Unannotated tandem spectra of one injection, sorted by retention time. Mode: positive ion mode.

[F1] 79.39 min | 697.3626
311.3027:8 323.3250:100 340.0623:28 552.7325:6 580.7612:21 637.5690:8 638.7526:4 677.9393:6 678.9724:15 680.2908:75

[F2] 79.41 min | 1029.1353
343.3585:3 384.3468:2 565.6928:3 776.6389:3 904.1641:5 972.0379:2 987.2321:3 998.9765:4 1011.1264:18 1012.1841:100

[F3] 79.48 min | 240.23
156.1913:12 164.1981:27 180.2239:82 181.1693:100 182.1314:83 185.0625:9 194.2492:89 196.1757:9 222.1940:61 223.2644:81

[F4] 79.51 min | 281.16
149.0228:58 150.0263:100 150.1411:8 151.0279:65 208.0182:9 208.8471:10 256.7181:11 264.2411:13 281.1568:19

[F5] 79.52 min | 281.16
123.1313:5 149.0233:13 150.0428:9 151.0882:15 180.2295:3 205.1339:26 206.1393:69 207.0656:100 263.2607:16 264.2609:11

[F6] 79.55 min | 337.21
121.0913:28 151.1394:12 216.9806:18 245.1316:19 251.1049:20 267.2261:14 291.0380:16 300.9046:15 319.2302:100 320.2533:90

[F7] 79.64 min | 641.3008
249.1974:7 267.2793:56 340.0417:19 511.4215:3 524.6781:12 605.5778:4 621.4627:3 622.9952:19 624.2219:100 633.1336:6

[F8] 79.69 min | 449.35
100.1295:13 141.1840:81 142.1080:74 143.1057:15 289.1740:34 290.1893:78 291.2283:100 308.2404:22 309.1789:38 431.4071:16

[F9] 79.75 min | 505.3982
253.2716:29 335.2529:30 383.3092:26 421.2905:27 449.5294:34 476.3546:41 478.5530:82 487.4543:100 488.3929:58 497.5421:79

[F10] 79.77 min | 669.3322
295.2883:87 339.9575:33 551.0088:10 552.7358:28 609.1125:6 609.9791:5 650.6528:10 651.7735:33 652.4148:100 660.5717:4

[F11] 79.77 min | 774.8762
774.4484:1 774.5089:1 774.5770:1 774.6338:1 774.8768:100 775.0969:1 775.1610:1 775.2269:1 775.2930:1 775.3586:1

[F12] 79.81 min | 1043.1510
369.2723:6 650.9034:6 773.8729:8 898.3619:11 901.9506:8 930.2398:8 958.3676:9 982.9958:9 1025.4080:62 1026.3403:100

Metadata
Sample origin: Homo sapiens
Acquired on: LTQ Orbitrap Velos
Preparation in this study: MPLEx chloroform/methanol extraction, lipid (organic) phase analysed by LC-MS/MS on LTQ Orbitrap Velos, HSS T3 column, positive mode.
Run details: material: primary human microvascular endothelial cells; time: 36 h; extract: MPLEx chloroform phase (lipids); treatment: icMERS-CoV infection; method: lipidomics, positive mode, HSS T3 column, LTQ Orbitrap Velos
Data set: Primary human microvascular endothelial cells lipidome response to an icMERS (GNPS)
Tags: omics, lipidomics, MERS-CoV
